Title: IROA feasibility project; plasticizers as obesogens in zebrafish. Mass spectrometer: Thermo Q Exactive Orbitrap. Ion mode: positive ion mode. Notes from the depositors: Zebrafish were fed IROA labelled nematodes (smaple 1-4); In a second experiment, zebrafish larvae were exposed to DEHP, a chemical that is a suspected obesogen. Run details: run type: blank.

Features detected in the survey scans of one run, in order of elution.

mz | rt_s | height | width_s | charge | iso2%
394.204 | 946 | 2.4e4 | 4 | - | -
83.080 | 946 | 4.8e4 | 5 | - | -
116.053 | 946 | 3.0e4 | 2 | - | -
798.327 | 946 | 2.5e4 | 2 | - | -
219.175 | 946 | 8.1e4 | 3 | - | -
325.309 | 946 | 4.2e4 | 28 | - | -
90.526 | 946 | 1.4e5 | 20 | - | -
83.040 | 946 | 4.9e4 | 4 | - | -
85.101 | 947 | 6.4e4 | 4 | - | -
90.507 | 947 | 4.3e4 | 1 | - | -
304.298 | 947 | 1.1e5 | 4 | - | -
80.948 | 947 | 1.0e5 | 15 | - | -
71.083 | 947 | 4.2e4 | 1 | - | -
102.067 | 947 | 2.7e4 | 1 | - | -
79.018 | 947 | 1.7e4 | 5 | - | -
721.571 | 947 | 3.2e4 | 2 | - | -
211.206 | 947 | 2.5e4 | 23 | - | -
79.388 | 947 | 2.4e4 | 9 | - | -
81.520 | 947 | 5.9e4 | 2 | - | -
90.507 | 947 | 3.6e4 | 1 | - | -
926.256 | 947 | 2.8e4 | 2 | - | -
199.205 | 948 | 2.0e4 | 2 | - | -
241.891 | 948 | 4.0e4 | 2 | - | -
100.510 | 948 | 3.2e4 | 2 | - | -
103.050 | 948 | 3.1e4 | 2 | - | -
788.618 | 948 | 3.1e4 | 1 | - | -
83.080 | 948 | 4.5e4 | 3 | - | -
356.351 | 949 | 7.1e4 | 8 | - | -
111.091 | 949 | 5.1e4 | 3 | - | -
768.580 | 949 | 3.7e4 | 2 | - | -
197.189 | 949 | 2.2e4 | 4 | - | -
119.086 | 949 | 2.0e4 | 2 | - | -
113.071 | 949 | 6.0e4 | 1 | - | -
85.101 | 949 | 5.4e4 | 3 | - | -
81.520 | 949 | 5.0e4 | 1 | - | -
107.060 | 949 | 5.0e4 | 1 | - | -
150.078 | 949 | 2.0e4 | 2 | - | -
427.243 | 949 | 1.3e5 | 3 | 1 | -
331.284 | 949 | 9.7e4 | 3 | - | -
243.189 | 949 | 5.7e4 | 3 | - | -
109.101 | 949 | 4.5e4 | 3 | - | -
90.507 | 949 | 3.6e4 | 2 | - | -
769.592 | 949 | 2.3e4 | 6 | - | -
422.290 | 949 | 1.2e5 | 3 | 1 | -
405.262 | 949 | 1.1e5 | 3 | 1 | -
646.539 | 949 | 6.2e4 | 3 | 1 | -
83.040 | 949 | 5.2e4 | 6 | - | -
186.980 | 949 | 1.8e4 | 2 | - | -
786.584 | 950 | 2.3e4 | 2 | - | -
242.649 | 950 | 2.0e4 | 5 | - | -
255.230 | 950 | 1.8e4 | 4 | - | -
109.522 | 950 | 1.1e5 | 502 | - | -
243.392 | 950 | 4.4e4 | 2 | - | -
313.273 | 950 | 4.3e4 | 5 | - | -
83.081 | 950 | 4.1e4 | 5 | - | -
721.580 | 950 | 2.1e4 | 2 | - | -
111.522 | 950 | 4.8e4 | 1 | - | -
926.271 | 950 | 3.3e4 | 12 | - | -
208.890 | 950 | 2.6e4 | 2 | - | -
241.926 | 950 | 2.3e4 | 2 | - | -
476.328 | 950 | 2.2e4 | 3 | - | -
459.301 | 950 | 2.2e4 | 4 | - | -
788.608 | 950 | 4.0e4 | 5 | - | -
270.277 | 950 | 3.6e4 | 3 | - | -
393.199 | 951 | 6.1e4 | 91 | - | -
924.269 | 951 | 3.9e4 | 9 | - | -
684.204 | 951 | 2.9e4 | 2 | - | -
259.205 | 951 | 2.3e4 | 1 | - | -
269.247 | 951 | 1.7e4 | 11 | - | -
794.608 | 951 | 3.2e4 | 4 | - | -
85.101 | 951 | 4.1e4 | 1 | - | -
241.891 | 951 | 3.5e4 | 2 | - | -
163.098 | 951 | 2.6e4 | 3 | - | -
806.563 | 951 | 2.3e4 | 6 | - | -
162.102 | 951 | 2.2e4 | 1 | - | -
927.259 | 951 | 1.9e4 | 3 | - | -
158.096 | 951 | 1.6e4 | 4 | - | -
94.065 | 951 | 5.3e4 | 7 | - | -
438.234 | 951 | 2.2e4 | 3 | - | -
297.280 | 951 | 1.9e4 | 2 | - | -
147.066 | 951 | 1.8e4 | 2 | - | -
411.211 | 952 | 4.5e4 | 48 | - | -
629.194 | 952 | 2.0e4 | 2 | - | -
114.066 | 952 | 1.8e4 | 2 | - | -
123.079 | 952 | 5.7e4 | 1 | - | -
433.999 | 952 | 3.5e4 | 3 | - | -
630.193 | 952 | 1.8e4 | 2 | - | -
120.025 | 952 | 1.8e4 | 2 | - | -
90.526 | 953 | 1.1e5 | 24 | - | -
113.017 | 953 | 3.0e4 | 1 | - | -
84.058 | 953 | 5.9e4 | 3 | - | -
81.520 | 953 | 4.0e4 | 3 | - | -
126.077 | 954 | 4.2e4 | 4 | - | -
90.507 | 954 | 3.1e4 | 1 | - | -
760.572 | 954 | 1.9e4 | 13 | - | -
111.519 | 954 | 1.7e4 | 2 | - | -
113.071 | 954 | 3.0e4 | 1 | - | -
684.205 | 954 | 2.6e4 | 2 | - | -
123.079 | 954 | 2.3e4 | 1 | - | -
87.092 | 954 | 1.8e4 | 1 | - | -
126.103 | 954 | 2.0e4 | 2 | - | -
156.600 | 954 | 1.9e4 | 2 | - | -
289.214 | 954 | 1.7e4 | 3 | - | -
91.505 | 954 | 1.6e4 | 2 | - | -
84.058 | 955 | 5.3e4 | 1 | - | -
394.204 | 955 | 1.9e4 | 4 | - | -
684.202 | 955 | 2.2e4 | 11 | - | -
102.068 | 955 | 1.8e4 | 1 | - | -
90.507 | 955 | 2.9e4 | 4 | - | -
108.517 | 955 | 2.0e4 | 3 | - | -
780.551 | 955 | 1.9e4 | 6 | - | -
447.346 | 955 | 1.7e4 | 12 | - | -
88.076 | 956 | 1.2e5 | 15 | - | -
799.334 | 956 | 1.7e4 | 3 | - | -
852.250 | 956 | 1.6e4 | 2 | - | -
131.533 | 956 | 5.3e4 | 5 | - | -
81.521 | 956 | 3.8e4 | 3 | - | -
122.924 | 956 | 1.7e4 | 3 | - | -
132.531 | 956 | 1.7e4 | 2 | - | -
794.605 | 957 | 2.7e4 | 5 | - | -
185.153 | 957 | 2.0e4 | 4 | - | -
196.151 | 957 | 1.9e4 | 24 | - | -
126.103 | 957 | 2.8e4 | 1 | - | -
377.230 | 957 | 2.3e4 | 2 | - | -
399.214 | 957 | 2.1e4 | 3 | - | -
786.595 | 957 | 1.9e4 | 3 | - | -
94.065 | 957 | 4.7e4 | 5 | - | -
89.507 | 957 | 1.8e4 | 1 | - | -
83.081 | 957 | 3.4e4 | 2 | - | -
84.058 | 958 | 5.1e4 | 66 | - | -
85.076 | 958 | 1.3e5 | 2 | - | -
83.041 | 958 | 3.8e4 | 8 | - | -
123.079 | 958 | 2.6e4 | 2 | - | -
126.103 | 958 | 2.5e4 | 1 | - | -
281.247 | 958 | 1.8e4 | 5 | - | -
166.116 | 958 | 1.8e4 | 7 | - | -
140.082 | 959 | 1.8e4 | 3 | - | -
299.256 | 959 | 1.9e4 | 3 | - | -
81.520 | 959 | 2.9e4 | 2 | - | -
760.578 | 959 | 1.6e4 | 3 | - | -
111.541 | 960 | 2.5e4 | 2 | - | -
132.531 | 960 | 1.6e4 | 4 | - | -
85.076 | 961 | 1.0e5 | 1 | - | -
786.597 | 961 | 1.9e4 | 4 | - | -
155.106 | 962 | 1.7e4 | 23 | - | -
81.045 | 962 | 1.0e5 | 1 | - | -
123.080 | 962 | 2.3e4 | 1 | - | -
346.296 | 962 | 2.2e4 | 4 | - | -
185.115 | 962 | 2.2e4 | 12 | - | -
241.215 | 962 | 1.8e4 | 5 | - | -
139.111 | 962 | 2.4e4 | 11 | - | -
259.190 | 963 | 4.4e4 | 4 | 1 | -
360.310 | 963 | 2.3e4 | 3 | - | -
780.551 | 963 | 1.7e4 | 36 | - | -
81.520 | 963 | 3.5e4 | 3 | - | -
157.122 | 963 | 1.9e4 | 40 | - | -
242.184 | 964 | 3.1e4 | 3 | - | -
90.507 | 964 | 3.1e4 | 1 | - | -
83.081 | 964 | 3.2e4 | 5 | - | -
80.948 | 964 | 8.4e4 | 16 | - | -
111.522 | 964 | 3.6e4 | 5 | - | -
85.076 | 965 | 1.1e5 | 1 | - | -
102.535 | 965 | 2.3e4 | 8 | - | -
237.221 | 965 | 1.8e4 | 5 | - | -
255.231 | 965 | 7.6e4 | 4 | - | -
239.237 | 965 | 3.7e4 | 4 | - | -
90.507 | 965 | 2.8e4 | 2 | - | -
71.085 | 965 | 2.2e4 | 4 | - | -
760.573 | 965 | 1.9e4 | 17 | - | -
429.261 | 966 | 3.6e4 | 3 | 1 | -
424.306 | 966 | 1.8e4 | 3 | - | -
389.267 | 966 | 7.1e4 | 3 | 1 | -
111.522 | 967 | 2.5e4 | 2 | - | -
104.045 | 967 | 1.9e4 | 28 | - | -
123.080 | 967 | 2.9e4 | 4 | - | -
102.535 | 967 | 2.1e4 | 3 | - | -
811.671 | 968 | 1.7e4 | 4 | - | -
90.507 | 968 | 2.5e4 | 2 | - | -
242.184 | 968 | 1.7e4 | 3 | - | -
427.243 | 969 | 4.9e4 | 4 | - | -
433.991 | 969 | 4.0e4 | 2 | - | -
364.342 | 969 | 1.9e4 | 4 | - | -
101.045 | 969 | 1.8e4 | 2 | - | -
422.291 | 969 | 5.9e4 | 3 | 1 | -
94.065 | 969 | 5.2e4 | 17 | - | -
111.522 | 969 | 2.9e4 | 5 | - | -
101.044 | 969 | 1.7e4 | 28 | - | -
85.076 | 970 | 9.7e4 | 1 | - | -
453.242 | 970 | 7.3e4 | 105 | 1 | -
352.339 | 970 | 3.2e4 | 32 | - | -
405.261 | 970 | 2.2e4 | 6 | - | -
282.279 | 970 | 1.3e5 | 3 | 1 | -
71.085 | 970 | 1.8e4 | 6 | - | -
225.221 | 971 | 1.6e4 | 34 | - | -
811.661 | 971 | 2.1e4 | 4 | - | -
88.076 | 972 | 1.2e5 | 15 | - | -
102.535 | 972 | 2.0e4 | 3 | - | -
81.520 | 973 | 3.0e4 | 1 | - | -
786.586 | 974 | 1.9e4 | 11 | - | -
123.079 | 974 | 4.8e4 | 1 | - | -
433.985 | 974 | 3.9e4 | 3 | - | -
281.247 | 974 | 3.5e4 | 3 | - | -
140.082 | 974 | 2.2e4 | 5 | - | -
111.522 | 974 | 3.2e4 | 1 | - | -
90.507 | 974 | 2.2e4 | 2 | - | -
102.535 | 974 | 1.9e4 | 3 | - | -
722.574 | 974 | 1.6e4 | 14 | - | -
788.609 | 975 | 3.0e4 | 10 | - | -
371.318 | 975 | 2.5e4 | 56 | 2 | -
197.154 | 975 | 1.8e4 | 29 | - | -
702.216 | 976 | 3.8e4 | 8 | - | -
238.252 | 976 | 2.7e4 | 3 | - | -
811.671 | 976 | 2.7e4 | 11 | - | -
90.506 | 976 | 2.6e4 | 1 | - | -
197.226 | 976 | 1.9e4 | 3 | - | -
71.085 | 976 | 1.8e4 | 6 | - | -
88.076 | 976 | 1.1e5 | 1 | - | -
80.948 | 977 | 8.1e4 | 5 | - | -
703.213 | 977 | 3.1e4 | 6 | 1 | 38
434.466 | 977 | 4.4e4 | 5 | - | -
242.263 | 978 | 1.6e4 | 9 | - | -
126.103 | 979 | 2.3e4 | 2 | - | -
88.076 | 979 | 1.1e5 | 5 | - | -
788.620 | 980 | 2.7e4 | 3 | - | -
446.339 | 980 | 5.4e4 | 23 | - | -
83.041 | 980 | 2.9e4 | 9 | - | -
111.522 | 981 | 3.0e4 | 4 | - | -
469.318 | 981 | 2.2e4 | 22 | - | -
798.330 | 981 | 2.0e4 | 67 | - | -
85.076 | 981 | 1.1e5 | 3 | - | -
394.204 | 982 | 1.7e4 | 12 | - | -
90.507 | 983 | 2.3e4 | 3 | - | -
468.320 | 984 | 1.1e5 | 22 | - | -
81.521 | 984 | 3.4e4 | 14 | - | -
102.535 | 984 | 2.3e4 | 8 | - | -
213.159 | 984 | 1.8e4 | 63 | - | -
111.522 | 984 | 2.6e4 | 2 | - | -
794.604 | 984 | 2.4e4 | 17 | - | -
282.279 | 984 | 3.0e4 | 7 | - | -
99.531 | 985 | 1.1e5 | 64 | - | -
90.507 | 985 | 2.9e4 | 6 | - | -
999.283 | 985 | 1.8e4 | 17 | - | -
463.361 | 986 | 6.6e4 | 23 | 1 | -
111.522 | 986 | 2.9e4 | 4 | - | -
483.290 | 986 | 1.9e4 | 12 | - | -
998.292 | 986 | 1.9e4 | 27 | - | -
88.076 | 986 | 1.2e5 | 3 | - | -
422.291 | 986 | 3.3e4 | 5 | 1 | -
427.243 | 986 | 3.1e4 | 5 | 1 | -
811.664 | 986 | 2.8e4 | 9 | - | -
90.526 | 986 | 8.8e4 | 8 | - | -
397.332 | 987 | 3.8e4 | 52 | - | -
85.076 | 987 | 9.8e4 | 1 | - | -
405.262 | 987 | 3.9e4 | 6 | 1 | -
434.476 | 987 | 3.1e4 | 3 | 1 | -
380.320 | 988 | 1.8e4 | 5 | 2 | -
88.076 | 988 | 1.2e5 | 3 | - | -
102.535 | 988 | 1.9e4 | 2 | - | -
811.595 | 988 | 1.7e4 | 18 | - | -
179.070 | 990 | 5.3e4 | 3 | 1 | -
291.195 | 990 | 2.5e4 | 4 | - | -
102.535 | 990 | 1.8e4 | 2 | - | -
90.526 | 990 | 8.3e4 | 1 | - | -
397.833 | 990 | 1.9e4 | 41 | - | -
85.076 | 991 | 8.7e4 | 1 | - | -
111.522 | 991 | 2.6e4 | 5 | - | -
102.535 | 992 | 2.1e4 | 2 | - | -
385.346 | 992 | 1.9e4 | 5 | - | -
90.507 | 992 | 2.9e4 | 4 | - | -
406.839 | 993 | 2.5e4 | 14 | - | -
85.076 | 993 | 1.0e5 | 1 | - | -
367.335 | 994 | 1.7e4 | 36 | - | -
101.097 | 994 | 1.9e4 | 4 | - | -
90.526 | 995 | 8.0e4 | 4 | - | -
88.076 | 995 | 1.3e5 | 4 | - | -
94.065 | 995 | 5.6e4 | 20 | - | -
98.071 | 995 | 3.4e4 | 42 | - | -
126.103 | 995 | 1.9e4 | 3 | - | -
171.099 | 995 | 3.0e4 | 69 | - | -
410.229 | 995 | 1.9e4 | 43 | - | -
85.076 | 996 | 1.0e5 | 2 | - | -
111.522 | 996 | 2.1e4 | 3 | - | -
406.336 | 996 | 4.2e4 | 37 | - | -
102.535 | 996 | 2.2e4 | 3 | - | -
436.340 | 997 | 5.9e4 | 7 | - | -
113.132 | 998 | 3.3e4 | 7 | - | -
90.507 | 998 | 2.2e4 | 4 | - | -
71.086 | 998 | 6.0e4 | 7 | - | -
280.161 | 998 | 3.1e4 | 7 | - | -
811.672 | 998 | 2.7e4 | 2 | - | -
449.337 | 998 | 3.3e4 | 7 | - | -
803.545 | 998 | 2.3e4 | 4 | 1 | -
85.076 | 998 | 8.5e4 | 1 | - | -
190.050 | 998 | 3.6e4 | 5 | - | -
795.609 | 998 | 1.7e4 | 27 | - | -
335.221 | 999 | 2.4e4 | 4 | - | -
71.083 | 999 | 1.6e4 | 5 | - | -
167.033 | 999 | 7.6e4 | 6 | 1 | -
121.028 | 999 | 2.0e4 | 6 | - | -
422.327 | 999 | 5.5e4 | 7 | 1 | -
437.345 | 999 | 1.7e4 | 8 | - | -
429.240 | 1000 | 4.8e4 | 7 | 1 | -
811.661 | 1000 | 3.0e4 | 2 | - | -
111.522 | 1000 | 2.4e4 | 3 | - | -
81.520 | 1000 | 3.5e4 | 10 | - | -
90.507 | 1000 | 2.8e4 | 12 | - | -
102.535 | 1000 | 2.4e4 | 2 | - | -
83.041 | 1001 | 2.9e4 | 11 | - | -
447.118 | 1002 | 3.0e4 | 3 | 1 | -
355.068 | 1002 | 2.0e4 | 3 | - | -
642.211 | 1002 | 3.7e4 | 2 | 1 | 40
593.159 | 1002 | 3.5e4 | 3 | 1 | 45
179.070 | 1002 | 3.3e4 | 3 | - | -
224.063 | 1002 | 2.9e4 | 2 | - | -
649.125 | 1002 | 2.8e4 | 3 | 1 | 49
102.535 | 1002 | 2.7e4 | 3 | - | -
291.195 | 1002 | 2.4e4 | 3 | - | -
111.522 | 1002 | 2.2e4 | 1 | - | -
445.120 | 1002 | 1.1e5 | 4 | 1 | -
297.081 | 1002 | 1.6e4 | 4 | - | -
402.357 | 1003 | 5.0e4 | 5 | 1 | -
111.522 | 1003 | 2.5e4 | 4 | - | -
101.046 | 1004 | 2.1e4 | 4 | - | -
217.105 | 1004 | 1.9e4 | 22 | - | -
811.661 | 1005 | 3.4e4 | 3 | - | -
811.672 | 1005 | 3.4e4 | 4 | - | -
327.325 | 1005 | 3.1e4 | 65 | - | -
769.593 | 1005 | 2.2e4 | 52 | - | -
255.231 | 1005 | 1.7e4 | 3 | - | -
90.526 | 1005 | 9.1e4 | 9 | - | -
419.314 | 1006 | 2.3e4 | 24 | - | -
759.221 | 1006 | 2.3e4 | 30 | - | -
758.219 | 1006 | 3.0e4 | 37 | - | -
786.589 | 1007 | 2.0e4 | 17 | - | -
81.521 | 1007 | 4.7e4 | 7 | - | -
811.672 | 1007 | 3.7e4 | 2 | - | -
101.046 | 1007 | 2.4e4 | 4 | - | -
431.318 | 1007 | 1.9e4 | 7 | - | -
742.573 | 1007 | 2.2e4 | 37 | - | -
437.193 | 1007 | 1.6e4 | 21 | - | -
331.206 | 1008 | 2.0e4 | 23 | - | -
794.600 | 1008 | 2.4e4 | 3 | - | -
998.294 | 1008 | 2.4e4 | 21 | - | -
81.520 | 1009 | 4.2e4 | 2 | - | -
102.535 | 1009 | 3.7e4 | 7 | - | -
86.096 | 1009 | 2.0e4 | 18 | - | -
781.182 | 1009 | 1.7e4 | 11 | - | -
777.234 | 1009 | 2.8e4 | 16 | - | -
164.930 | 1009 | 1.9e4 | 57 | - | -
768.592 | 1009 | 4.0e4 | 71 | - | -
335.221 | 1009 | 2.2e4 | 3 | - | -
760.571 | 1009 | 1.6e4 | 19 | - | -
226.179 | 1010 | 2.8e4 | 3 | - | -
294.938 | 1010 | 1.8e4 | 18 | - | -
481.332 | 1010 | 1.6e4 | 17 | - | -
228.195 | 1010 | 3.3e4 | 5 | - | -
794.609 | 1010 | 2.8e4 | 3 | - | -
115.573 | 1010 | 2.5e4 | 30 | - | -
778.232 | 1010 | 2.4e4 | 8 | 1 | -
776.228 | 1010 | 4.0e4 | 11 | - | -
130.061 | 1011 | 4.9e4 | 68 | - | -
722.578 | 1011 | 2.5e4 | 18 | - | -
195.122 | 1011 | 2.0e4 | 28 | - | -
789.619 | 1011 | 2.3e4 | 23 | - | -
140.093 | 1011 | 2.1e4 | 9 | - | -
812.672 | 1012 | 2.8e4 | 21 | - | -
415.211 | 1012 | 2.3e4 | 28 | - | -
759.636 | 1012 | 1.7e4 | 19 | - | -
111.521 | 1012 | 1.6e4 | 1 | - | -
226.951 | 1012 | 1.2e5 | 29 | - | -
142.098 | 1012 | 2.9e4 | 29 | - | -
247.117 | 1012 | 2.0e4 | 17 | - | -
152.118 | 1012 | 1.6e4 | 14 | - | -
122.924 | 1012 | 1.9e4 | 17 | - | -
172.086 | 1012 | 1.7e4 | 19 | - | -
104.107 | 1012 | 1.1e5 | 22 | - | -
102.535 | 1012 | 3.7e4 | 5 | - | -
102.091 | 1012 | 2.4e4 | 29 | - | -
158.096 | 1012 | 2.0e4 | 19 | - | -
109.051 | 1012 | 1.8e4 | 6 | - | -
117.102 | 1012 | 1.6e4 | 23 | - | -
194.118 | 1013 | 6.3e4 | 23 | - | -
100.076 | 1013 | 3.4e4 | 47 | - | -
100.112 | 1013 | 3.7e4 | 33 | - | -
174.103 | 1013 | 1.8e4 | 15 | - | -
133.076 | 1013 | 6.2e4 | 22 | - | -
84.081 | 1013 | 4.3e4 | 239 | - | -
147.091 | 1013 | 3.2e4 | 16 | - | -
127.072 | 1013 | 2.7e4 | 16 | - | -
135.091 | 1013 | 2.4e4 | 17 | - | -
120.081 | 1013 | 2.4e4 | 13 | - | -
104.070 | 1013 | 2.1e4 | 64 | - | -
136.112 | 1013 | 1.7e4 | 15 | - | -
107.967 | 1014 | 9.3e4 | 126 | - | -
352.897 | 1014 | 2.0e4 | 18 | - | -
74.096 | 1014 | 7.1e4 | 108 | - | -
141.102 | 1014 | 5.2e4 | 29 | - | -
721.573 | 1014 | 5.3e4 | 19 | - | -
165.925 | 1014 | 2.9e4 | 33 | - | -
83.041 | 1014 | 2.8e4 | 5 | - | -
